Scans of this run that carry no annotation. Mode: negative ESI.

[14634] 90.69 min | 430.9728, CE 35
280.9829 (999), 168.9210 (765), 230.9458 (125), 386.4387 (53), 387.2641 (40), 413.7439 (30), 219.1366 (22), 412.7897 (22), 381.1665 (19), 346.8353 (18), 338.2302 (18), 403.3479 (15), 384.4470 (14), 415.2831 (13), 180.9265 (12), 329.3224 (12), 153.1287 (12), 343.0833 (11), 144.9656 (10)

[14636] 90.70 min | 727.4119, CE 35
681.3831 (999), 683.7542 (92), 663.1689 (89), 709.4773 (74), 294.9239 (44), 277.1612 (42), 683.0934 (40), 680.3937 (30), 397.2390 (29), 317.2324 (29), 279.8123 (27), 471.6794 (25), 637.8951 (24), 689.5366 (24), 430.9694 (21), 705.0484 (21), 425.4373 (19), 654.6203 (18), 432.3190 (18), 513.0383 (18), 339.3091 (15), 367.6501 (15), 563.6013 (14)

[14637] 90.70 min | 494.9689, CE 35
432.0166 (999), 431.0435 (260), 477.5341 (25), 478.5378 (23), 459.3291 (14)

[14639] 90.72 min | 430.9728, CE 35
281.0536 (999), 169.0323 (979), 230.9535 (92), 282.1407 (58), 412.4004 (30), 218.9681 (27), 155.0590 (24), 413.4568 (23), 385.3004 (19), 268.9788 (18), 389.3878 (17), 367.3358 (15), 176.9355 (14), 300.8243 (12), 232.1795 (12), 169.8551 (12), 331.1221 (12)

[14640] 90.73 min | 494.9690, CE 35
431.0404 (999)

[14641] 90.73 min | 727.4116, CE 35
681.3968 (999), 277.1339 (67), 397.1948 (66), 709.6793 (56), 708.8187 (51), 643.0722 (46), 431.3975 (34), 711.6660 (30), 281.3486 (25), 357.2583 (23), 625.0161 (22), 683.1362 (19), 581.5316 (18), 481.4110 (18), 293.2858 (18), 669.2315 (17), 695.3782 (17), 663.6408 (17), 691.0129 (16), 580.9039 (15), 671.9569 (15), 629.7225 (14), 655.8049 (12), 513.3234 (12), 659.2940 (12), 613.3901 (11), 307.0472 (11), 365.0891 (11)

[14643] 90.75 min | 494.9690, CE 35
432.1227 (999), 431.0664 (219), 477.3955 (49), 451.3961 (18), 459.3806 (17), 257.2048 (16), 281.2427 (13), 457.2086 (12), 366.4077 (10), 478.5023 (10)

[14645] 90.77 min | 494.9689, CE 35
431.0415 (999)

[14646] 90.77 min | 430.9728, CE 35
281.0409 (999), 169.0348 (974), 231.0155 (130), 339.3648 (30), 305.2779 (29), 387.0653 (28), 219.0518 (26), 385.3499 (23), 413.2075 (22), 359.3189 (20), 170.0729 (18), 282.0394 (18), 368.9699 (16), 402.1343 (15), 354.1588 (13), 342.0958 (13), 330.9464 (13), 243.1868 (12), 265.1028 (11), 366.3408 (11), 324.0017 (11), 367.3603 (11), 269.1166 (10)

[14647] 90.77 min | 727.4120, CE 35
681.4280 (999), 680.7678 (153), 682.9981 (64), 669.2399 (53), 667.6371 (49), 709.4826 (48), 397.2910 (46), 257.2822 (36), 662.8735 (28), 691.7957 (22), 561.4843 (20), 626.1983 (19), 449.0439 (16), 327.1276 (16), 439.5267 (15), 393.2191 (13), 387.2692 (13), 432.4746 (11), 474.2853 (11), 587.2111 (10)

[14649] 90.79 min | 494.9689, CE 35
432.0225 (999), 431.1691 (200), 477.4520 (27), 256.3000 (13), 435.6764 (11)

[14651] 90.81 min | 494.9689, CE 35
431.0158 (999), 255.3046 (13)

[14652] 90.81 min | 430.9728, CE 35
169.0001 (999), 281.0492 (931), 230.9838 (140), 218.9005 (36), 412.4354 (35), 342.3887 (29), 331.1996 (27), 282.0457 (26), 219.9034 (22), 351.3856 (20), 273.2776 (16), 328.1545 (14), 422.1774 (14), 269.2152 (13), 326.3724 (12), 386.4381 (11)

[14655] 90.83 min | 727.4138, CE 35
681.2529 (999), 513.2686 (189), 277.1473 (96), 683.1481 (83), 615.5421 (65), 596.9385 (63), 415.1772 (58), 710.5743 (48), 420.7563 (48), 663.0181 (44), 473.5457 (42), 449.3611 (38), 339.2566 (33), 709.0249 (32), 613.4470 (30), 395.1431 (30), 478.5568 (30), 671.6005 (29), 624.6585 (28), 688.8396 (27), 708.4182 (27), 658.6623 (25), 651.4771 (25), 623.4825 (23), 551.2463 (23), 642.8427 (22), 267.1138 (21), 338.0515 (19)

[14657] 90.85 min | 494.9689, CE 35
431.0426 (999), 255.3310 (13)

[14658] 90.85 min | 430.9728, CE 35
280.9720 (999), 168.9154 (904), 231.0117 (82), 386.1559 (41), 218.9980 (26), 330.9398 (25), 412.9902 (24), 341.3088 (22), 415.4113 (20), 389.4248 (19), 294.8641 (18), 376.6789 (17), 387.2440 (13), 282.1328 (13), 385.4032 (11), 412.2382 (10), 414.3640 (10)

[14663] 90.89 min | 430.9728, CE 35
281.0654 (999), 169.0032 (927), 231.0101 (195), 413.3092 (55), 384.9968 (54), 218.8970 (45), 342.3994 (40), 145.1292 (37), 412.3858 (37), 282.1180 (32), 387.3416 (22), 269.0620 (22), 414.9753 (18), 372.6937 (16)

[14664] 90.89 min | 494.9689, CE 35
431.0165 (999), 255.3026 (19)

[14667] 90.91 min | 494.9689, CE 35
432.0431 (999), 431.1024 (713), 256.2754 (61), 477.3567 (57), 450.0856 (20), 452.4844 (19), 458.2224 (12), 433.4762 (11), 242.9048 (10)

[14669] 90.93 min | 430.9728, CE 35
280.9923 (999), 168.8992 (737), 231.0788 (115), 219.0186 (32), 144.9183 (26), 384.2267 (22), 412.1679 (21), 269.1166 (20), 387.3925 (20), 339.4139 (19), 342.3395 (12), 415.3076 (12), 411.1313 (11), 362.2245 (11)

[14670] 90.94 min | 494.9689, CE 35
431.0061 (999), 255.2853 (26)

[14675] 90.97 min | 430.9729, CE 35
281.0348 (999), 169.0189 (796), 231.0464 (96), 387.0003 (53), 411.0521 (42), 218.9878 (41), 385.3643 (39), 412.2537 (37), 413.2522 (36), 269.0095 (25), 384.3549 (25), 414.2261 (24), 145.0985 (23), 387.7104 (21), 282.0606 (18), 347.2656 (17), 214.1304 (14), 249.8324 (10)

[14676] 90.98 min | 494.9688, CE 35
431.0502 (999), 255.2714 (38), 256.3029 (10)

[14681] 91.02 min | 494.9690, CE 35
431.0308 (999), 255.2729 (64), 256.2629 (11)

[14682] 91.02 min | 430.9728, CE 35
281.0725 (999), 168.9729 (838), 231.0078 (125), 413.4275 (58), 219.0454 (48), 386.4112 (36), 395.2791 (25), 387.1993 (23), 295.1135 (22), 144.8925 (18), 282.1578 (18), 385.3799 (16), 342.4028 (16), 269.1392 (16), 412.3746 (16), 228.1001 (11), 369.1693 (11)

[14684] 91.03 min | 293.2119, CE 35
185.1490 (999), 197.0923 (344), 275.0899 (235), 249.2459 (96), 149.0983 (76), 209.1141 (52), 125.0908 (46), 221.1294 (28), 231.1766 (24), 141.1564 (23), 237.2558 (21), 177.0962 (19), 257.3019 (19), 213.1537 (17), 96.9242 (17), 223.1691 (15), 162.8305 (15), 211.0942 (14), 193.0630 (12), 171.1431 (11), 130.9262 (10), 112.9214 (10), 233.1301 (10)

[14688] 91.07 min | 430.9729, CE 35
280.9792 (999), 169.0218 (925), 231.0666 (133), 412.3244 (68), 269.1657 (60), 219.0578 (36), 413.4018 (32), 385.2197 (28), 170.0232 (27), 281.9308 (24), 312.0681 (24), 357.2839 (22), 317.0644 (21), 390.9078 (19), 362.9711 (17), 387.1810 (16), 225.1553 (13), 331.0985 (12)

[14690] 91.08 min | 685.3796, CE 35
277.2430 (999), 513.1217 (568), 620.9922 (425), 639.2455 (260), 642.5136 (92), 613.2370 (46), 667.5613 (44), 253.3000 (40), 652.4955 (40), 621.5994 (35), 662.5741 (34), 649.1345 (28), 597.7737 (27), 363.0657 (26), 501.2311 (24), 235.2523 (22), 670.1935 (22), 279.1736 (20), 611.6323 (19), 553.5740 (18), 653.4498 (18), 361.1493 (18), 591.4883 (17), 647.1337 (16), 641.3438 (15), 207.0560 (15), 650.0957 (14), 378.9677 (14)

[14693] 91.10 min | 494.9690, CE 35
431.0020 (999), 456.2137 (11)

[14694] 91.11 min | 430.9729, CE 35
168.9662 (999), 281.0366 (917), 230.9776 (124), 385.1988 (80), 219.0352 (74), 413.2155 (60), 282.1587 (39), 387.2389 (38), 412.4743 (30), 386.4443 (24), 145.1072 (21), 285.9629 (19), 365.8826 (16), 358.1472 (14), 395.2821 (12), 403.3423 (12), 251.2179 (11)

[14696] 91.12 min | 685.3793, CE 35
277.3316 (999), 513.1708 (478), 620.9835 (291), 638.9782 (285), 667.1609 (92), 535.4338 (33), 226.9341 (29), 361.0153 (27), 621.6624 (21), 641.2499 (20), 253.1273 (20), 495.2911 (18), 653.2790 (14), 355.1362 (14), 668.3411 (13), 625.6141 (12), 331.2827 (11), 363.2989 (11), 567.5940 (11), 477.1858 (10)

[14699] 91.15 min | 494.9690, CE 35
431.0636 (999), 256.2917 (16)

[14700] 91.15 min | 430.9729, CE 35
281.1364 (999), 168.8923 (891), 230.9755 (134), 281.9991 (103), 412.1850 (74), 413.3481 (63), 387.1845 (62), 386.4233 (47), 341.3199 (37), 411.1853 (33), 371.0579 (25), 241.1123 (21), 219.1251 (21), 269.1376 (20), 145.0714 (18), 381.2196 (18), 312.1704 (18), 362.0476 (17), 391.0553 (15), 363.2264 (12), 340.1938 (11), 414.2734 (10)

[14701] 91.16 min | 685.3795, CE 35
277.1937 (999), 513.0681 (617), 621.0040 (336), 639.2429 (152), 666.9534 (61), 253.1317 (49), 495.3880 (28), 638.5787 (27), 653.4587 (25), 363.3377 (25), 625.1692 (22), 361.0477 (22), 667.6983 (21), 433.3029 (20), 289.2458 (18), 671.8248 (16), 481.4166 (15), 622.6028 (14), 517.4296 (12), 621.6931 (12), 461.3864 (12), 379.2272 (11)

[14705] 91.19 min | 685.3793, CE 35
277.2602 (999), 513.2229 (646), 621.0870 (412), 638.9777 (180), 253.1293 (60), 667.2896 (42), 639.8442 (35), 361.0710 (26), 623.0066 (24), 495.2987 (22), 389.3676 (14), 258.9801 (13), 625.4189 (13), 653.1313 (12), 569.3182 (12), 343.1328 (11), 667.8956 (11), 621.7197 (10)

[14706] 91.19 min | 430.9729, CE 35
281.0919 (999), 168.9447 (767), 230.9474 (75), 413.2322 (64), 144.9993 (40), 170.0297 (38), 412.4479 (34), 395.2272 (30), 179.0005 (27), 385.2598 (26), 340.4111 (21), 218.8605 (20), 359.0865 (18), 269.0719 (17), 389.4087 (16), 402.1122 (15), 305.2939 (12), 388.7804 (12), 384.1969 (11), 205.0840 (10)

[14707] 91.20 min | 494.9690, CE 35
431.0548 (999), 255.2857 (120)

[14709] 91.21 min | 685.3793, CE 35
277.2458 (999), 514.1299 (759), 278.2518 (687), 622.2199 (447), 513.0409 (435), 640.1321 (385), 621.3178 (227), 667.9880 (160), 415.0975 (68), 496.0896 (53), 669.6913 (49), 326.1971 (47), 602.2469 (39), 373.1458 (29), 253.0749 (29), 654.4291 (28), 249.0659 (23), 556.3505 (21), 653.4254 (21), 648.4428 (20), 254.1810 (19), 319.9424 (19), 626.3819 (19), 635.5581 (16), 379.3761 (16), 279.1714 (16), 236.1332 (15), 625.3392 (14)

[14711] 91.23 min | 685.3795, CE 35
277.3289 (999), 513.1849 (649), 621.1193 (306), 639.0737 (207), 361.1696 (60), 253.1125 (36), 667.7156 (26), 653.4324 (18), 431.4370 (17), 379.2750 (17), 617.5359 (14), 601.2308 (13), 669.2457 (12), 495.1866 (11)

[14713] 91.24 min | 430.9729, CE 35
281.0856 (999), 168.9905 (761), 231.0270 (104), 412.3588 (91), 385.1302 (56), 144.9610 (39), 269.1053 (35), 387.3413 (34), 312.0752 (24), 282.0800 (23), 219.1161 (22), 169.9426 (17), 339.3656 (17), 287.0270 (14), 384.0894 (14), 159.8080 (14), 411.0255 (14), 341.2610 (12), 370.9126 (12), 343.0676 (11), 403.2252 (11), 293.2416 (11)

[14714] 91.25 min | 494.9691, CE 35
431.0544 (999), 255.2620 (162)

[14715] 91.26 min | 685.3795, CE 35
514.1644 (999), 278.3063 (917), 640.1481 (773), 622.2131 (623), 513.0984 (450), 638.9552 (92), 625.5960 (75), 363.0245 (74), 621.1989 (74), 405.6850 (65), 252.8988 (59), 361.2587 (53), 669.6970 (50), 640.8008 (47), 426.5154 (46), 668.4268 (36), 240.9801 (35), 391.6528 (34), 445.1956 (31), 235.0376 (30), 344.0266 (30), 618.5572 (27), 230.2030 (24), 378.2385 (21), 295.3253 (18), 657.1906 (17), 408.1368 (15), 570.4049 (14)

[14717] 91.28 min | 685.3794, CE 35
277.2627 (999), 513.3027 (497), 621.0872 (313), 639.0853 (208), 512.6974 (87), 253.1864 (49), 361.1387 (33), 667.5391 (20), 641.6235 (18), 235.1946 (16), 342.8157 (14), 655.6370 (10)

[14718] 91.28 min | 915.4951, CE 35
869.1432 (999), 897.2641 (741), 879.1166 (623), 893.1378 (572), 868.4854 (379), 333.2988 (216), 896.1664 (178), 545.4824 (129), 257.2652 (99), 898.3664 (54), 667.2056 (54)

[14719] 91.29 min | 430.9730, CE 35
168.9970 (999), 281.0532 (997), 230.9661 (98), 387.4529 (79), 339.2217 (71), 413.2985 (65), 343.3093 (59), 218.9638 (55), 412.2909 (55), 144.9049 (51), 282.1729 (48), 385.3654 (38), 269.2982 (33), 342.3318 (29), 340.8686 (23), 372.4331 (22), 411.1944 (22), 415.4923 (20), 403.2474 (19), 388.6676 (18), 414.1330 (18), 373.1399 (18), 362.0989 (17), 354.9964 (16), 170.0823 (15), 325.0664 (15), 380.9135 (15), 369.3683 (11)

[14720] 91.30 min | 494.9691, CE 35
431.0398 (999), 255.2649 (163), 256.2466 (30)

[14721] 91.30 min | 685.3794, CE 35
277.2460 (999), 278.3325 (893), 514.1672 (689), 622.0613 (553), 513.1268 (461), 640.1425 (304), 668.5439 (217), 621.1073 (181), 598.1503 (99), 235.0263 (80), 490.2068 (66), 253.3148 (58), 654.1418 (52), 371.0314 (47), 638.8323 (47), 669.4282 (41), 596.4642 (39), 365.0970 (39), 578.6296 (38), 661.7363 (37), 624.2227 (31), 363.2549 (30), 613.2966 (28), 521.7914 (27), 325.2692 (26), 343.1821 (26), 625.1793 (25), 361.0851 (25)

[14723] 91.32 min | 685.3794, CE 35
277.3287 (999), 513.1210 (540), 621.0996 (295), 638.9957 (155), 253.1149 (60), 361.1860 (24), 667.6521 (22), 653.5795 (20), 649.6384 (18), 495.0303 (15), 641.7810 (11), 343.2651 (11)

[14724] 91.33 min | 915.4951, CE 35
856.5011 (999), 869.2757 (985), 571.2924 (350), 896.5129 (350), 719.5928 (271), 897.1806 (267), 755.3986 (249), 871.7056 (208), 526.4191 (196), 832.3802 (178), 520.8735 (140), 833.4839 (129), 797.8087 (69), 371.9683 (50), 827.2237 (45), 789.2645 (35), 375.2742 (29)

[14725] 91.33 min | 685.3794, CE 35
277.2974 (999), 514.1060 (515), 278.3429 (472), 622.1467 (471), 513.0987 (405), 639.7808 (341), 581.1901 (55), 668.4400 (48), 642.0596 (42), 421.3531 (41), 640.5178 (40), 669.3420 (30), 361.3038 (29), 626.4276 (28), 667.6898 (27), 514.7988 (26), 666.0482 (23), 535.7344 (20), 605.3104 (20), 214.1701 (19), 649.6129 (16), 614.4649 (15), 355.7810 (15), 652.6794 (15), 279.2749 (12), 624.0329 (10)

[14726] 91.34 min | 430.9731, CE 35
281.0467 (999), 168.9990 (778), 387.2111 (114), 385.2356 (75), 230.8996 (55), 342.2075 (54), 340.4060 (49), 282.1225 (42), 144.8604 (35), 380.2727 (28), 358.3248 (28), 339.3686 (27), 331.0996 (26), 269.1241 (24), 283.2788 (22), 344.1707 (21), 367.3656 (17), 203.1696 (16), 384.0662 (14), 169.7896 (14), 411.2650 (14), 388.0497 (14), 223.1467 (14), 371.2231 (13), 289.8557 (12), 218.9087 (12), 415.0141 (11), 323.2661 (11)

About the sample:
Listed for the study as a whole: Petroselinum crispum, blank sample
Instrument: LTQ-FT (Thermo Fisher Scientific)
Run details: tissue: shoot; cultivar: Paramount; treatment: cultivation shelf grown
Title: LC-MS analysis of parsley
